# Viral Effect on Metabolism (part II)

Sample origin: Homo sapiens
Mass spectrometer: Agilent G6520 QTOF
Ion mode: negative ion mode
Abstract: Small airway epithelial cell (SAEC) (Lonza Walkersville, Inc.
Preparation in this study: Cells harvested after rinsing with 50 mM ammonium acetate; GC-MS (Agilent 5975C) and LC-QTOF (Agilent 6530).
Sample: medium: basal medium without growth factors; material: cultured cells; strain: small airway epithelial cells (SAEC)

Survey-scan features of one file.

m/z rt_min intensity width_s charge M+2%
241.216 17.11 1.1e3 7 - -
391.247 17.12 1.3e3 12 - -
423.275 17.17 1.6e3 14 - -
275.105 17.17 1.4e3 105 - -
176.930 17.19 1.2e3 16 - -
624.403 17.19 1.1e3 8 - -
474.286 17.21 1.6e3 19 - -
621.356 17.21 1.1e3 112 - -
133.000 17.22 1.6e3 18 - -
269.043 17.22 1.2e3 19 - -
391.250 17.26 1.7e3 165 - -
347.211 17.26 1.3e3 133 - -
261.070 17.26 1.1e3 9 - -
582.369 17.27 2.8e3 364 - -
285.045 17.27 2.8e3 54 - -
220.888 17.27 1.9e3 26 - -
490.309 17.27 1.2e3 10 - -
515.289 17.27 1.1e3 94 - -
489.275 17.29 1.7e3 13 - -
583.348 17.29 1.4e3 30 - -
404.232 17.29 1.2e3 31 - -
624.405 17.31 1.2e3 20 - -
445.284 17.31 1.1e3 7 - -
415.277 17.31 1.1e3 53 - -
365.236 17.34 1.7e3 7 - -
210.915 17.34 1.5e3 46 - -
490.295 17.34 1.2e3 23 - -
475.298 17.36 1.6e3 138 - -
474.279 17.36 1.2e3 16 - -
448.270 17.37 1.7e3 100 - -
608.382 17.37 1.2e3 82 - -
249.022 17.39 2.6e3 78 - -
156.948 17.39 1.8e3 15 - -
499.278 17.39 1.2e3 76 - -
155.948 17.41 1.7e3 15 - -
186.995 17.41 1.6e3 24 - -
347.040 17.41 1.6e3 10 - -
423.280 17.41 1.4e3 11 - -
263.038 17.41 1.3e3 47 - -
450.313 17.42 2.1e3 44 - -
489.280 17.42 2.0e3 19 - -
271.025 17.42 1.3e3 11 - -
271.082 17.42 1.1e3 10 - -
196.995 17.44 1.7e3 43 - -
220.888 17.44 1.6e3 62 - -
477.329 17.46 1.4e3 28 - -
755.455 17.46 1.1e3 37 - -
304.078 17.47 1.9e3 13 - -
417.269 17.47 1.3e3 141 - -
171.137 17.47 1.3e3 8 - -
423.276 17.49 1.8e3 40 - -
205.051 17.49 1.2e3 13 - -
253.069 17.51 1.4e3 14 - -
435.285 17.52 3.3e3 422 - -
514.298 17.52 1.3e3 138 - -
517.281 17.52 1.1e3 33 - -
132.998 17.54 1.5e3 45 - -
381.184 17.54 1.3e3 81 - -
418.253 17.56 1.2e3 39 - -
608.385 17.56 1.1e3 7 - -
414.252 17.57 1.3e3 166 - -
180.992 17.57 1.1e3 10 - -
476.335 17.59 3.3e3 430 - -
271.021 17.61 1.2e3 7 - -
624.406 17.61 1.2e3 25 - -
404.233 17.62 1.3e3 19 - -
291.214 17.64 1.2e3 98 - -
583.341 17.66 1.5e3 16 - -
489.287 17.67 1.8e3 8 - -
255.026 17.67 1.7e3 64 - -
583.345 17.69 1.5e3 30 - -
205.054 17.71 1.1e3 47 - -
171.139 17.72 1.8e3 71 - -
365.230 17.72 1.6e3 14 - -
292.892 17.72 1.2e3 58 - -
174.957 17.74 3.0e3 10 - -
419.273 17.74 1.3e3 10 - -
460.308 17.74 1.1e3 19 - -
192.069 17.76 1.3e3 81 - -
495.274 17.77 1.1e3 25 - -
445.287 17.79 1.4e3 43 - -
192.023 17.79 1.3e3 13 - -
196.038 17.79 1.1e3 12 - -
205.050 17.79 1.1e3 5 - -
422.087 17.81 2.7e3 11 1 -
196.035 17.81 1.4e3 14 - -
301.012 17.81 1.2e3 13 - -
134.036 17.81 1.2e3 10 - -
271.026 17.82 1.4e3 24 - -
116.069 17.82 1.3e3 12 - -
463.294 17.84 2.0e3 26 - -
219.020 17.84 1.8e3 10 - -
365.237 17.84 1.5e3 15 - -
111.008 17.84 1.4e3 13 - -
263.039 17.84 1.2e3 34 - -
419.271 17.87 1.4e3 16 - -
253.069 17.87 1.3e3 5 - -
253.216 17.87 1.1e3 118 - -
297.204 17.89 1.2e3 9 - -
431.276 17.89 1.1e3 15 - -
272.001 17.91 2.6e3 13 - -
742.065 17.91 1.4e3 10 1 -
210.915 17.91 1.4e3 27 - -
241.217 17.92 1.2e3 78 - -
601.008 17.96 2.7e3 10 - -
624.407 17.96 1.3e3 197 - -
423.283 17.97 1.6e3 12 - -
271.081 17.97 1.2e3 33 - -
402.993 17.99 1.5e3 11 - -
359.201 17.99 1.4e3 110 - -
255.024 18.01 1.7e3 7 - -
210.917 18.01 1.4e3 12 - -
616.981 18.01 1.2e3 11 - -
114.927 18.01 1.1e3 82 - -
237.091 18.02 1.5e3 48 - -
489.284 18.04 1.7e3 15 - -
291.101 18.06 1.1e3 15 - -
477.330 18.07 1.1e3 20 - -
417.273 18.07 1.1e3 9 - -
365.227 18.09 1.8e3 5 - -
419.264 18.09 1.2e3 11 - -
206.967 18.11 1.1e3 14 - -
591.335 18.12 1.6e3 341 - -
271.023 18.12 1.2e3 9 - -
487.280 18.14 1.8e3 83 - -
253.068 18.14 1.4e3 14 - -
255.025 18.16 1.5e3 127 - -
129.020 18.16 1.4e3 12 - -
184.986 18.17 2.7e3 12 - -
202.054 18.19 1.6e3 197 - -
271.083 18.21 1.0e3 8 - -
186.991 18.22 1.4e3 12 - -
477.327 18.24 1.3e3 21 - -
186.987 18.26 1.5e3 12 - -
205.053 18.27 1.1e3 28 - -
565.321 18.27 1.1e3 41 - -
599.377 18.29 2.1e3 353 - -
291.101 18.29 1.4e3 19 - -
233.924 18.29 1.2e3 31 - -
460.309 18.31 1.1e3 13 - -
495.276 18.31 1.0e3 46 - -
176.930 18.32 1.4e3 64 - -
168.988 18.34 1.3e3 8 - -
423.276 18.36 1.8e3 29 - -
275.105 18.36 1.4e3 278 - -
423.995 18.36 1.2e3 10 - -
271.027 18.39 1.6e3 51 - -
490.301 18.39 1.1e3 32 - -
215.036 18.41 1.1e3 61 - -
463.290 18.42 2.1e3 123 - -
278.153 18.44 1.2e3 72 - -
220.888 18.46 1.3e3 54 - -
489.279 18.49 2.1e3 64 - -
198.957 18.52 1.1e3 29 - -
196.994 18.54 1.9e3 62 - -
209.069 18.54 1.9e3 208 - -
234.922 18.54 1.1e3 82 - -
292.891 18.56 1.7e3 62 - -
609.353 18.56 1.6e3 81 - -
205.054 18.56 1.2e3 55 - -
404.232 18.56 1.1e3 84 - -
156.949 18.57 2.5e3 85 - -
249.024 18.57 2.4e3 26 - -
263.038 18.57 1.4e3 62 - -
517.278 18.57 1.1e3 29 - -
463.286 18.59 1.5e3 7 - -
235.181 18.59 1.3e3 141 - -
418.250 18.62 1.2e3 39 - -
383.999 18.64 2.2e3 11 - -
424.974 18.64 1.5e3 12 - -
365.230 18.66 2.0e3 48 - -
565.323 18.66 1.1e3 26 - -
430.248 18.66 1.1e3 99 - -
346.055 18.71 1.8e3 12 - -
186.992 18.71 1.5e3 7 - -
469.984 18.72 1.9e3 13 - -
485.958 18.72 1.6e3 8 - -
440.038 18.74 2.7e3 12 - -
463.022 18.74 1.9e3 13 - -
503.997 18.74 1.6e3 12 - -
485.965 18.74 1.2e3 14 - -
123.034 18.76 1.4e3 45 - -
249.025 18.77 2.3e3 16 - -
436.055 18.77 1.2e3 12 - -
364.237 18.87 1.9e3 369 - -
475.299 18.87 1.4e3 83 - -
176.981 18.87 1.2e3 27 - -
475.295 18.89 1.3e3 15 - -
477.326 18.89 1.2e3 10 - -
186.986 18.92 1.5e3 14 - -
134.973 18.92 1.4e3 75 - -
391.250 18.94 1.7e3 124 - -
448.271 18.94 1.6e3 54 - -
257.925 18.94 1.1e3 79 - -
210.915 18.96 1.9e3 71 - -
487.280 18.96 1.7e3 114 - -
375.180 18.96 1.2e3 111 - -
253.070 18.97 1.6e3 59 - -
499.275 18.99 1.4e3 60 - -
235.180 18.99 1.2e3 81 - -
